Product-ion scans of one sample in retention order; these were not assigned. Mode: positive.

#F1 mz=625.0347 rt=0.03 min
477.990, 4;
540.006, 10;
558.017, 4;
622.029, 100;
623.032, 19

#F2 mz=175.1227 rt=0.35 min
70.071, 100;
112.091, 5;
116.076, 18;
130.102, 27;
158.098, 8;
175.123, 5

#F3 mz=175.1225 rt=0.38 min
70.071, 100;
71.075, 4;
72.089, 3;
97.083, 3;
116.076, 14;
130.101, 33;
158.096, 9;
175.122, 14

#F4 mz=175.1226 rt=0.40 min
70.071, 100;
71.058, 2;
71.074, 5;
72.088, 3;
97.081, 5;
98.066, 4;
116.076, 14;
130.102, 25;
158.097, 7;
175.121, 8

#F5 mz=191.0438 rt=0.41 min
72.087, 5;
79.060, 6;
84.086, 16;
86.102, 5;
96.087, 5;
98.102, 100;
107.052, 4;
116.112, 19;
118.065, 5;
119.073, 7;
135.049, 9;
143.078, 5;
144.080, 8;
156.142, 28;
174.152, 46;
175.158, 8

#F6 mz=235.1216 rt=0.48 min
70.071, 6;
81.048, 2;
82.058, 9;
83.066, 6;
84.087, 3;
86.099, 3;
95.067, 3;
110.076, 100;
111.079, 4;
118.092, 4;
121.045, 4;
123.058, 3;
138.072, 3;
149.073, 6;
154.079, 4;
162.106, 11;
166.067, 5;
175.123, 4;
176.071, 4;
190.106, 3;
199.995, 2;
207.127, 10;
217.111, 8;
218.097, 3;
235.122, 55

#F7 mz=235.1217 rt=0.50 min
70.071, 7;
81.050, 3;
82.058, 12;
83.066, 11;
84.085, 2;
93.050, 4;
110.076, 100;
111.080, 9;
120.088, 2;
121.044, 7;
137.077, 4;
146.064, 4;
149.077, 2;
154.077, 8;
162.106, 18;
163.109, 2;
166.066, 7;
175.125, 2;
189.115, 2;
207.128, 14;
217.110, 9;
235.122, 56

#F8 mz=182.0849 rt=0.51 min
77.044, 8;
91.059, 100;
92.064, 10;
93.050, 5;
95.054, 43;
97.974, 4;
105.050, 10;
107.054, 16;
109.071, 5;
110.076, 39;
117.061, 3;
118.070, 11;
119.054, 77;
120.057, 6;
123.049, 52;
124.050, 4;
135.072, 3;
136.080, 73;
137.083, 7;
147.048, 8

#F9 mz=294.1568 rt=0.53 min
84.085, 5;
85.036, 6;
86.101, 26;
97.034, 7;
98.982, 9;
110.076, 6;
118.053, 6;
120.086, 100;
121.087, 8;
128.111, 46;
129.109, 9;
130.053, 7;
131.055, 7;
132.106, 13;
159.000, 5;
164.927, 11;
166.090, 34;
174.116, 9;
175.120, 6;
176.068, 17;
203.056, 6;
230.140, 27;
258.136, 10

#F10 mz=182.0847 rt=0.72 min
77.044, 3;
91.059, 100;
92.064, 5;
95.054, 41;
96.058, 3;
97.973, 5;
103.058, 4;
105.049, 14;
107.054, 22;
108.086, 2;
109.069, 5;
110.075, 4;
113.969, 3;
116.978, 2;
117.061, 3;
118.068, 8;
119.053, 57;
120.058, 7;
121.065, 3;
123.048, 54;
124.051, 4;
136.080, 77;
137.064, 2;
137.084, 6;
147.047, 10;
165.055, 2

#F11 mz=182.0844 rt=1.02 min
82.060, 6;
83.067, 21;
91.059, 69;
92.060, 5;
93.048, 12;
95.054, 24;
97.973, 10;
105.048, 4;
107.053, 4;
110.075, 100;
111.080, 4;
113.969, 17;
116.978, 7;
118.949, 5;
119.054, 41;
120.058, 4;
123.048, 22;
131.977, 4;
136.080, 45;
136.958, 6;
137.082, 11;
162.105, 5

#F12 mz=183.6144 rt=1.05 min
70.072, 8;
82.059, 4;
83.066, 15;
86.102, 11;
91.059, 38;
92.063, 7;
93.049, 11;
94.054, 3;
95.056, 14;
96.058, 4;
97.974, 7;
105.050, 6;
107.053, 11;
110.076, 100;
111.079, 5;
113.967, 12;
116.075, 5;
118.948, 7;
119.054, 20;
123.050, 18;
136.080, 28;
136.956, 3;
156.080, 5

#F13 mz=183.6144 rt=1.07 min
70.071, 5;
81.049, 3;
83.065, 11;
84.070, 3;
84.086, 3;
86.101, 6;
91.060, 30;
92.063, 2;
93.051, 14;
94.051, 2;
95.054, 13;
97.973, 10;
105.049, 6;
107.055, 7;
110.076, 100;
111.078, 5;
113.968, 8;
118.069, 4;
118.946, 5;
119.054, 24;
120.057, 3;
123.049, 16;
131.978, 4;
136.080, 18;
156.083, 3

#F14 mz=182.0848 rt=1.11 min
70.071, 3;
81.051, 3;
82.058, 5;
83.065, 22;
84.087, 4;
86.103, 6;
91.060, 21;
93.050, 17;
94.054, 2;
95.054, 10;
97.973, 9;
105.052, 4;
107.052, 4;
110.076, 100;
111.079, 5;
113.968, 13;
119.053, 11;
120.059, 2;
123.048, 14;
131.977, 4;
136.079, 12;
147.047, 3;
156.081, 3;
162.107, 2

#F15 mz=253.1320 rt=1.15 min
83.067, 9;
84.087, 3;
98.065, 5;
110.076, 55;
111.076, 5;
120.082, 4;
122.097, 5;
125.075, 22;
167.121, 29;
168.128, 3;
194.133, 4;
195.117, 100;
196.123, 7;
235.118, 4

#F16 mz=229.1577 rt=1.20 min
70.072, 100;
71.075, 5;
72.088, 5;
84.049, 10;
84.088, 4;
86.101, 25;
96.086, 4;
110.075, 4;
113.111, 6;
116.076, 6;
141.107, 9;
181.100, 13;
229.159, 5

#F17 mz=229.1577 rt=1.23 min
70.072, 100;
71.075, 12;
72.089, 5;
84.047, 7;
86.102, 22;
113.111, 8;
125.075, 9;
141.108, 4;
181.100, 9;
209.092, 4;
229.158, 5

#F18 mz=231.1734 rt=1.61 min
70.072, 43;
72.088, 12;
84.049, 5;
86.102, 100;
87.103, 5

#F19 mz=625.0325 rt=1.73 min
475.994, 2;
477.991, 4;
540.007, 11;
558.017, 4;
622.030, 100;
623.032, 18

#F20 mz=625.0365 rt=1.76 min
475.993, 2;
477.989, 4;
540.007, 10;
558.016, 3;
622.029, 100;
623.031, 20

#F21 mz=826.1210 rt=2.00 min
188.075, 36;
203.052, 4;
205.100, 19;
622.028, 100;
623.034, 28;
644.020, 7

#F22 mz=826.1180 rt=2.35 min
188.074, 28;
189.076, 3;
205.100, 18;
206.106, 2;
622.029, 100;
623.034, 14;
624.038, 2

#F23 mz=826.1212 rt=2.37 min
188.074, 30;
189.076, 4;
205.100, 17;
622.028, 100;
623.032, 15

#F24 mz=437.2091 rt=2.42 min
70.071, 18;
86.102, 12;
110.076, 54;
111.079, 6;
134.068, 3;
136.080, 67;
137.080, 6;
142.075, 3;
147.066, 3;
156.081, 99;
157.087, 9;
173.132, 3;
185.093, 3;
188.073, 14;
189.076, 8;
203.106, 100;
204.108, 11;
205.101, 5;
206.103, 4;
207.115, 25;
208.116, 4;
269.161, 3;
391.210, 6;
419.195, 4

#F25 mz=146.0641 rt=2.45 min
65.047, 5;
89.043, 9;
91.059, 100;
103.060, 5;
105.050, 7;
115.059, 21;
116.065, 5;
117.062, 87;
118.069, 71;
119.072, 13;
143.077, 42;
144.084, 41

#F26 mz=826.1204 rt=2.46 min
188.074, 27;
189.077, 4;
205.100, 16;
206.103, 2;
622.028, 100;
623.032, 15;
624.030, 2

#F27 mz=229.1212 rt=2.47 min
70.071, 21;
72.086, 43;
84.050, 100;
86.101, 46;
110.077, 12;
113.113, 8;
116.075, 53;
117.077, 4;
118.091, 9;
125.075, 7;
138.096, 19;
141.107, 6;
155.122, 3;
183.117, 20;
184.112, 4;
212.040, 5

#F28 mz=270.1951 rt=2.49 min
70.072, 2;
86.101, 4;
96.087, 3;
98.066, 19;
110.075, 4;
112.091, 5;
113.112, 7;
129.106, 4;
138.131, 10;
141.107, 11;
166.125, 11;
167.128, 2;
183.114, 2;
183.152, 59;
184.155, 6;
211.148, 100;
212.150, 17;
225.178, 3;
253.168, 4;
270.194, 21

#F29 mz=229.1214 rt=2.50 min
70.072, 31;
72.087, 39;
84.050, 100;
84.087, 5;
85.049, 6;
86.102, 33;
87.107, 5;
110.077, 8;
116.075, 63;
117.077, 6;
118.090, 4;
125.076, 9;
138.096, 9;
141.106, 6;
183.116, 30;
212.040, 4

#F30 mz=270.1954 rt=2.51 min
70.071, 3;
84.050, 4;
84.088, 6;
86.102, 3;
98.065, 20;
110.078, 5;
113.111, 4;
120.084, 4;
138.131, 8;
141.107, 15;
155.084, 3;
166.126, 8;
183.153, 66;
184.155, 3;
211.147, 100;
212.150, 9;
253.168, 5;
270.195, 13

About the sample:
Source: Staphylococcus aureus
Acquired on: maXis
Preparation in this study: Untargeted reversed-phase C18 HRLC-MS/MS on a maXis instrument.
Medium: CA-MHB
Method: RP-C18 untargeted HRLC-MS/MS, maXis
Dataset: UCSD U01 iARM Set01 COM01 CA-MHB Metabolomics Untargeted RP-C18
